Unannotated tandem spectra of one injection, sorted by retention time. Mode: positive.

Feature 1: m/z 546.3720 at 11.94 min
VS (above 50% of base peak):
546.3737
S (15-50%):
543.4880; 544.4889
M (4-15%):
97.1014; 103.0779; 117.0893; 175.1321; 219.0621; 445.2433; 543.2990; 543.8986; 544.3970
W (below 4%):
282.2824; 302.7086; 438.2473; 464.2681; 479.2573; 533.3661

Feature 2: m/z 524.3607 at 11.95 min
VS (above 50% of base peak):
524.3600
S (15-50%):
242.2474; 280.2631; 521.5049
M (4-15%):
243.2499; 245.2271; 263.2340; 281.2657; 521.8830; 522.3825; 522.5065
W (below 4%):
95.0841; 103.0718; 109.1005; 142.1229; 165.1605; 184.1724; 185.1869

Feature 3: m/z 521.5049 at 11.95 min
VS (above 50% of base peak):
242.2475; 280.2625; 521.5032
S (15-50%):
263.2352; 281.2680
M (4-15%):
87.0431; 89.0583; 95.0850; 103.0761; 137.1371; 151.1462; 165.1604; 243.2496; 245.2239; 246.2261; 264.2412; 282.2709; 519.9054

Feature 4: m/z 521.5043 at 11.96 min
VS (above 50% of base peak):
242.2469; 280.2632; 521.5045
S (15-50%):
263.2350; 281.2669
M (4-15%):
179.1791; 243.2498; 245.2253
W (below 4%):
264.2399

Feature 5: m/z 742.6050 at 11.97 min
VS (above 50% of base peak):
742.6046
S (15-50%):
565.3361
M (4-15%):
85.1009; 87.0436; 89.0591; 103.0765; 117.0893; 147.1016; 175.1324; 186.1236; 409.2162; 434.2959; 447.2940; 593.3861; 679.4551; 707.4694; 712.3374; 740.5641

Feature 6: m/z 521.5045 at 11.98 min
VS (above 50% of base peak):
280.2637; 521.5069
S (15-50%):
242.2480; 263.2353; 281.2651
M (4-15%):
95.0855; 123.1165; 243.2476; 245.2258; 264.2415

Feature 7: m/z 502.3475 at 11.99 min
VS (above 50% of base peak):
502.3482
M (4-15%):
499.8739
W (below 4%):
89.0609; 103.0763; 147.1041; 219.1187; 375.2496; 407.2813; 441.3100; 445.3126; 463.3521; 475.3222; 485.3463; 489.3263; 490.3426; 500.3760; 500.4841; 500.5182

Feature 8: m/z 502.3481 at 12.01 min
VS (above 50% of base peak):
502.3481
M (4-15%):
500.3689
W (below 4%):
89.0598; 155.1843; 176.1031; 219.1276; 359.2502; 380.2563; 428.2895; 439.3998; 441.3061; 444.8052; 489.3568; 491.3542; 499.3130; 499.3892; 499.8585; 499.9229

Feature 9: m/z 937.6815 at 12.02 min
VS (above 50% of base peak):
937.6822
M (4-15%):
933.7349
W (below 4%):
133.0854; 147.1017; 934.7277; 935.5629; 935.6273; 935.6790; 935.7474

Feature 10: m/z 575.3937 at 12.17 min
VS (above 50% of base peak):
575.3951
S (15-50%):
572.9240
M (4-15%):
572.4740; 573.4200; 573.5071
W (below 4%):
85.0993; 133.0825; 147.0999; 177.1148; 186.1259; 211.0021; 457.3583; 489.3318; 503.3603; 507.2950; 547.2136; 552.8450; 572.4147

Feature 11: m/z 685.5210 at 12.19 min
VS (above 50% of base peak):
685.5219
M (4-15%):
101.0572; 108.0862; 117.0885; 391.1947; 682.4639; 683.4600
W (below 4%):
103.0715; 115.0749; 161.1112; 173.0845; 173.1205; 179.1163; 203.1495; 292.2198; 349.2527; 392.1948; 453.1781

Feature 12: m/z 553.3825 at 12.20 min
VS (above 50% of base peak):
553.3817
S (15-50%):
550.8975
M (4-15%):
551.4050
W (below 4%):
89.0584; 103.0725; 133.0836; 155.1756; 189.1165; 259.1163; 259.2305; 276.1576; 282.2821; 331.2582; 547.3845; 548.3912; 550.6249; 551.5460; 551.6370

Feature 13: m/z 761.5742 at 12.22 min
VS (above 50% of base peak):
761.5758
W (below 4%):
221.1409; 274.1368; 320.8753; 331.2159; 499.1557; 648.4857; 757.6319; 757.8309; 757.9669; 758.4703; 758.5139; 758.5832; 758.6335; 759.0099; 759.4958; 759.5679; 759.9872

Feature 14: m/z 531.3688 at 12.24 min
VS (above 50% of base peak):
531.3677
M (4-15%):
528.8920; 529.3912
W (below 4%):
97.0969; 109.1008; 180.9947; 202.1287; 237.2184; 245.0719; 280.2610; 332.2309; 373.2142; 399.3036; 503.3551; 504.3485; 523.2729; 528.4345; 528.9585

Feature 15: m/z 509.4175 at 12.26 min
VS (above 50% of base peak):
509.4170
M (4-15%):
89.0570; 215.0920; 503.3471; 507.3763
W (below 4%):
85.0996; 133.0813; 175.0933; 211.1135; 217.0433; 219.1401; 247.1787; 271.1400; 277.2513; 368.0902; 409.7924; 415.3041; 506.8554

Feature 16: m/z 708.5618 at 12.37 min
VS (above 50% of base peak):
227.2000
S (15-50%):
708.5627
M (4-15%):
228.2027; 513.3383
W (below 4%):
706.8070

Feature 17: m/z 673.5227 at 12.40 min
VS (above 50% of base peak):
673.5225
S (15-50%):
670.4950
M (4-15%):
671.4992
W (below 4%):
101.0821; 117.0897; 621.4242; 669.4922; 670.9627; 671.5648

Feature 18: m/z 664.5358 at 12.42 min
VS (above 50% of base peak):
227.2001; 664.5342
M (4-15%):
228.2019; 469.3156; 662.4523; 662.9420

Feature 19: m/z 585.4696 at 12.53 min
VS (above 50% of base peak):
585.4691
W (below 4%):
101.0678; 103.0777; 125.0802; 147.1107; 164.0718; 219.1208; 236.1521; 280.2651; 323.2330; 357.2563; 439.3700; 449.3431; 582.4380; 582.5514; 582.8966; 583.3863; 583.4527

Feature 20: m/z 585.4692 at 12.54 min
VS (above 50% of base peak):
585.4702
M (4-15%):
582.4421; 583.4458
W (below 4%):
85.0962; 103.0748; 117.0875; 131.0667; 283.1709; 582.5152; 582.9046; 583.5127; 583.9081

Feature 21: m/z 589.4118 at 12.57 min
VS (above 50% of base peak):
586.4765; 589.4074
S (15-50%):
587.4473
M (4-15%):
133.0830; 575.4157; 586.3898; 586.8928; 586.9324; 587.0734; 587.4999; 587.9099
W (below 4%):
85.0990; 147.1042; 241.2209; 283.1732; 371.2756; 459.3571; 501.3570

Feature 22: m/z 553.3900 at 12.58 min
VS (above 50% of base peak):
553.3894
S (15-50%):
313.1796
M (4-15%):
270.2794; 271.2822; 280.2621; 550.5439; 550.6320
W (below 4%):
103.0836; 135.1163; 147.1015; 263.1928; 264.2079; 281.2661; 282.2734; 314.1857; 315.1772; 551.3583; 551.5572

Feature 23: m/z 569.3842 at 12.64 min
VS (above 50% of base peak):
569.3853
S (15-50%):
567.4005
W (below 4%):
87.0385; 89.0602; 175.1244; 281.2449; 284.2633; 302.1663; 324.3617; 371.2818; 386.3487; 401.1936; 514.3887; 566.4269; 566.5126; 566.5710; 566.7250; 567.4647

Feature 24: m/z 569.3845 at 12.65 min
VS (above 50% of base peak):
569.3844
M (4-15%):
567.3970
W (below 4%):
87.0371; 133.0854; 221.1366; 381.2307; 401.1908; 531.3867; 566.3942; 566.4439; 566.5569; 566.6037; 566.8871; 567.4592

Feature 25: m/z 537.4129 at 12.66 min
VS (above 50% of base peak):
537.4141
W (below 4%):
138.0971; 147.0996; 151.0760; 175.0998; 228.2056; 281.2952; 282.2777; 325.3683; 361.2941; 391.1837; 478.1998; 518.4919; 534.3759; 535.2758; 535.3940; 535.4370; 535.5110

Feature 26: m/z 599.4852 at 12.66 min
VS (above 50% of base peak):
597.4697; 599.4863
M (4-15%):
415.2531; 596.4177; 596.9141
W (below 4%):
101.0632; 562.4663; 595.3480

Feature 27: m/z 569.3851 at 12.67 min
VS (above 50% of base peak):
569.3839
S (15-50%):
567.3954
M (4-15%):
567.4567
W (below 4%):
102.0638; 193.0203; 245.2248; 249.0647; 312.3331; 399.3065; 401.2164; 415.2640; 566.3866; 566.5728; 566.8769; 566.9092

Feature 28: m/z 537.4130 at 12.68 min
VS (above 50% of base peak):
537.4105
M (4-15%):
282.2790
W (below 4%):
103.0779; 163.0949; 193.1924; 228.0844; 250.2534; 254.2811; 258.2384; 283.2768; 318.1953; 335.7428; 369.0105; 534.3705; 534.4101; 534.5170; 535.3867; 535.5409

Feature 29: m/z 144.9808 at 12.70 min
VS (above 50% of base peak):
121.9643
S (15-50%):
102.0706; 131.9603; 144.9796
M (4-15%):
85.0403; 85.0620; 104.0437; 123.9760

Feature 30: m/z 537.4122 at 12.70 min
VS (above 50% of base peak):
537.4099
S (15-50%):
280.2620; 282.2785
M (4-15%):
245.2252; 258.2386; 280.2951; 283.2803; 293.2635; 438.3640; 534.3641; 535.3486
W (below 4%):
81.0689; 177.0854; 215.1986; 281.2925; 293.0637; 519.4996; 531.8472

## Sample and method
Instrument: maXis
Study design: Standards and controls accompanying a study of the metabolome of Belizean sediment. The runs include pure compound standards, a resin blank and sediment extracts made with different solvents.
Run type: blank
Method: maXis
Project: Standards and Controls Relating to Belizean Sediment Metabolome Analysis
